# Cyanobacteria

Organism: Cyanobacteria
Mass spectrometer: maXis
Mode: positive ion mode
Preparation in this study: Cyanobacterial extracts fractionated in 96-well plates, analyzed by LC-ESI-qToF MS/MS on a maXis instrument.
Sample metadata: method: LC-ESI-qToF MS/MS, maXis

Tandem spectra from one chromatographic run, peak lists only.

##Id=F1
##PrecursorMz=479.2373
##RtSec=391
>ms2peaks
193.0229|671; 204.8295|736; 209.0836|789;
256.1708|671; 261.1129|842; 277.1388|776;
279.2581|697; 315.2356|815; 341.2036|986;
342.2196|999; 343.2369|671; 374.6906|644;
389.2082|697; 417.3254|644; 427.7151|723;
434.2964|618; 461.2517|631; 465.1924|644

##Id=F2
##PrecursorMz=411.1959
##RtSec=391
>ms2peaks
149.0967|82; 156.1344|122; 159.1102|85;
199.1435|80; 217.1598|91; 227.1260|76;
305.0410|79; 325.1665|76; 331.2226|246;
332.2294|115; 341.2057|86; 351.1945|321;
367.2128|75; 381.2047|999; 382.2060|174;
408.7462|128; 409.2250|78; 409.2611|167

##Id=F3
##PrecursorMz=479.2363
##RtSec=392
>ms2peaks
165.1328|167; 221.1867|259; 232.0333|157;
240.0617|286; 256.1714|160; 293.2122|208;
317.1320|164; 322.1235|235; 328.2203|191;
329.1908|276; 341.2081|999; 342.2196|249;
343.2088|263; 411.2258|259; 457.0303|205;
461.2498|307; 462.2530|426; 476.2621|164

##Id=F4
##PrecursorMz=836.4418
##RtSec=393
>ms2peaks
298.8271|41; 302.1282|46; 351.1949|77;
352.2001|49; 375.2456|44; 376.2458|66;
381.2041|253; 382.2147|56; 411.2166|999;
412.2194|216; 413.2187|122; 414.2167|50;
415.2486|45; 448.2567|94; 449.2589|74;
521.2115|74; 522.2143|47; 524.2234|56

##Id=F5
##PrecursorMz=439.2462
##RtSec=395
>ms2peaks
123.0791|95; 139.0766|107; 161.1334|105;
179.1051|107; 179.1411|85; 180.1455|81;
189.1660|62; 213.0761|137; 221.1891|999;
222.1936|312; 250.1429|63; 309.1670|74;
319.2240|114; 325.1700|63; 326.1899|68;
370.2046|69; 375.2521|135; 407.2478|70

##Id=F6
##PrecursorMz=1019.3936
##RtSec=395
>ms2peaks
348.1252|24; 520.2433|67; 521.2163|999;
522.2218|274; 523.2152|286; 524.2156|86;
600.3525|24

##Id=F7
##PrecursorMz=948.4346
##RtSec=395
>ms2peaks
448.2523|61; 450.2573|23; 520.2379|65;
521.2154|999; 522.2190|325; 523.2159|351;
524.2171|73; 600.3600|42; 601.3620|31

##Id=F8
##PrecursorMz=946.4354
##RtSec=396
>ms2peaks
219.1228|24; 314.1446|24; 375.2510|53;
419.0983|30; 446.2410|31; 448.2567|80;
449.2548|23; 457.2431|23; 478.7278|28;
506.3284|23; 520.2436|130; 521.2166|999;
522.2203|252; 523.2122|330; 524.2164|131;
550.0695|33; 598.2903|46; 599.2878|29

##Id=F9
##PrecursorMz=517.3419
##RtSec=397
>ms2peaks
109.0976|520; 158.9647|562; 186.0240|718;
188.0293|728; 214.9919|551; 235.1539|531;
245.0609|634; 273.1233|614; 307.1624|541;
319.2228|551; 395.1961|634; 415.1329|863;
419.1021|697; 448.2526|999; 450.2533|593;
514.0182|583; 514.1879|572; 515.3219|614

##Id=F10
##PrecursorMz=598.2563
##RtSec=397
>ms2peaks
119.0834|581; 131.0669|639; 133.0610|581;
185.1307|894; 215.1525|592; 246.1360|999;
254.0991|592; 266.1149|824; 270.3232|615;
292.1060|615; 353.7028|674; 364.7993|615;
389.1886|720; 473.2792|650; 594.3211|708;
595.2092|883; 595.3755|697; 596.4260|917

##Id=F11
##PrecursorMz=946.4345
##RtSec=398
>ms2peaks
152.0441|83; 293.1783|99; 365.1262|81;
371.1581|90; 375.2441|178; 377.1368|86;
395.2038|99; 409.2022|85; 506.2293|94;
506.3206|88; 520.2397|205; 520.9037|83;
521.2178|999; 521.3307|83; 522.2194|378;
523.2165|257; 524.2140|103; 598.2858|365

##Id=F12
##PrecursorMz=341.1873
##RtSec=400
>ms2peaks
88.9471|195; 106.0903|230; 133.1026|240;
163.1141|210; 184.1180|190; 201.1272|200;
213.0564|200; 263.1949|195; 277.2138|190;
284.1047|205; 289.0805|220; 293.1993|220;
299.1617|235; 299.2444|260; 322.3091|999;
323.3135|520; 339.1919|215; 339.2762|255

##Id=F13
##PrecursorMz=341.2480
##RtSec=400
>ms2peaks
92.9839|130; 95.0815|124; 107.0827|122;
116.0735|211; 155.1048|122; 182.1549|119;
198.1381|122; 217.1835|116; 242.2473|153;
251.0982|122; 267.2135|153; 281.1408|130;
285.1053|179; 301.2203|127; 322.3118|999;
322.3531|119; 323.3141|275; 339.1554|119

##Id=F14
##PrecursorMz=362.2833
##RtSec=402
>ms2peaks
103.0240|391; 125.0348|436; 139.0005|363;
187.1059|400; 195.1221|391; 202.1673|381;
205.1236|472; 226.9484|536; 229.0698|381;
231.9067|363; 234.1458|999; 241.1213|427;
247.1690|400; 261.1104|381; 283.1666|500;
337.3878|418; 345.2332|545; 360.1100|427

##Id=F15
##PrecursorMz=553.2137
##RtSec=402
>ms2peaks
109.1000|545; 167.1083|494; 172.0918|525;
186.0159|494; 203.0567|444; 249.1753|444;
277.1313|454; 311.2038|555; 313.2081|474;
341.2692|747; 343.1325|444; 380.1630|585;
448.3521|484; 491.2996|464; 518.0295|494;
521.2071|727; 529.0347|454; 551.3541|999

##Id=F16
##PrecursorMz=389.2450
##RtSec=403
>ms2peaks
126.9760|829; 147.1149|943; 149.0923|923;
157.1015|810; 158.1008|943; 168.0925|867;
189.1257|829; 206.1195|943; 217.1881|867;
249.1471|999; 301.1342|943; 324.1959|923;
324.8807|999; 326.0475|961; 348.2162|980;
350.2020|923; 355.2550|943; 387.2533|867

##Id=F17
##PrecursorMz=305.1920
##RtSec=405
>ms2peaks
134.1029|719; 162.9893|771; 163.1468|823;
169.1023|719; 172.0882|859; 175.1461|719;
193.1307|806; 203.8708|982; 241.2133|683;
252.1646|911; 256.1652|771; 257.1152|876;
258.1021|963; 280.2366|999; 301.2126|859;
303.1598|841; 303.1916|736; 303.2661|719

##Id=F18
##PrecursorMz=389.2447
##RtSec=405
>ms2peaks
113.1376|452; 125.1368|386; 131.0873|343;
199.1125|335; 206.1274|357; 211.1865|328;
217.1953|386; 235.2019|999; 249.1170|554;
250.1084|379; 273.1134|401; 294.2253|335;
309.2156|335; 313.2198|335; 345.1360|350;
350.7001|408; 381.1743|372; 386.2957|386

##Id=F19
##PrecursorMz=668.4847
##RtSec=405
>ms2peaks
165.1278|25; 186.1104|28; 205.1885|28;
268.2906|25; 297.2396|999; 298.2440|146;
354.2119|28; 389.2648|74; 391.2208|28;
392.1932|48; 393.2285|33; 394.2699|296;
395.2742|117; 396.2848|29; 413.2861|27;
432.8128|25; 489.1379|28; 637.3928|27

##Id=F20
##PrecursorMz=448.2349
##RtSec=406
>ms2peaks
117.0917|408; 138.1309|416; 208.9828|401;
234.1449|999; 259.0236|408; 264.1410|437;
276.1506|467; 291.0863|430; 298.2442|394;
310.1610|467; 343.2247|430; 366.1724|394;
369.2634|474; 377.2177|481; 388.6821|503;
403.2029|671; 416.2282|394; 446.2328|816

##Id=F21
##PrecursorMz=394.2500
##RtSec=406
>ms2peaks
91.0518|81; 119.0880|78; 131.0850|72;
145.1035|78; 172.1122|87; 178.0576|85;
215.0853|70; 251.2030|119; 256.0504|72;
293.1908|76; 297.2404|999; 298.1671|81;
298.2410|113; 305.2105|112; 352.1661|73;
352.9283|85; 361.2198|84; 391.2636|131

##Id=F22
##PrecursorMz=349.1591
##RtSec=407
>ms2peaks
126.0556|166; 135.1148|240; 145.0999|260;
171.1163|194; 218.1292|191; 224.2039|271;
226.1828|454; 251.2021|237; 297.2607|177;
308.1701|177; 309.1805|183; 309.2085|183;
315.2706|234; 332.2926|437; 333.2797|999;
334.2851|368; 347.2141|188; 347.2496|245

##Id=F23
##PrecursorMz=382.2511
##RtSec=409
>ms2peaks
88.1006|135; 151.0363|999; 165.0486|166;
227.1250|198; 228.1295|129; 236.1713|129;
264.9310|127; 277.1765|712; 303.1898|727;
305.2078|285; 321.2009|214; 343.2295|147;
344.2301|141; 359.2033|127; 363.2208|321;
370.9597|121; 373.2073|244; 380.2538|164

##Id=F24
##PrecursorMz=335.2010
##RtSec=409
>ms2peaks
113.0954|584; 121.1313|584; 123.0818|714;
123.1179|597; 138.1357|597; 159.1078|584;
168.9445|675; 196.0205|765; 196.0957|597;
198.1913|999; 225.1855|597; 252.2279|623;
263.2397|727; 275.2025|597; 292.9740|727;
318.2904|973; 333.2007|973; 333.2408|856

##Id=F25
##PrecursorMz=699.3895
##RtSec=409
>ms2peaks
147.0530|542; 161.0516|638; 172.1254|563;
185.0803|542; 201.0987|531; 218.1113|595;
220.9343|616; 327.2263|553; 341.2716|925;
345.2361|606; 379.1763|648; 389.2418|946;
390.2864|595; 412.2634|521; 425.2330|574;
508.1925|659; 697.3867|999; 697.4546|893

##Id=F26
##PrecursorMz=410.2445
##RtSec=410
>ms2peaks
100.0761|284; 107.0724|251; 122.0927|262;
160.9509|300; 191.1423|268; 191.9245|257;
212.7864|273; 253.1337|623; 287.1249|295;
297.2502|437; 335.2161|999; 336.2171|415;
336.6971|344; 346.6802|311; 350.2461|317;
351.2493|322; 371.2095|279; 408.2664|262

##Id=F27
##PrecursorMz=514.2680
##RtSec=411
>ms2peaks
133.9949|90; 234.1515|71; 235.1269|69;
270.1828|126; 285.2296|74; 290.1813|90;
325.1746|79; 336.2553|71; 353.1798|72;
358.1862|74; 367.2074|87; 394.2702|98;
399.9648|77; 432.2164|999; 433.2259|150;
434.2137|91; 436.3275|71; 504.7002|83

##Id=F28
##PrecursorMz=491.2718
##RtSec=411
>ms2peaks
153.0521|257; 156.9467|257; 199.0526|263;
224.1211|308; 241.7364|348; 286.1391|314;
291.1667|731; 305.1669|280; 324.1598|280;
357.2066|999; 369.1917|297; 377.1375|280;
379.1771|463; 391.1075|268; 392.2261|320;
393.6817|268; 479.1993|280; 489.3586|268

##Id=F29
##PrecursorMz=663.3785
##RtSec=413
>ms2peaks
291.1618|223; 292.1652|59; 297.1760|53;
309.1754|302; 310.1777|60; 327.1815|87;
328.1923|62; 335.2176|171; 336.2224|48;
348.2863|82; 349.1721|39; 351.1928|999;
352.1962|195; 353.1946|109; 354.1976|46;
357.1971|48; 603.3948|39; 661.1476|44

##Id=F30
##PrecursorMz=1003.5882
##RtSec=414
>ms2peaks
297.1796|100; 357.2021|999; 358.2043|176;
359.2067|33; 691.4130|609; 692.4156|258;
693.4169|67
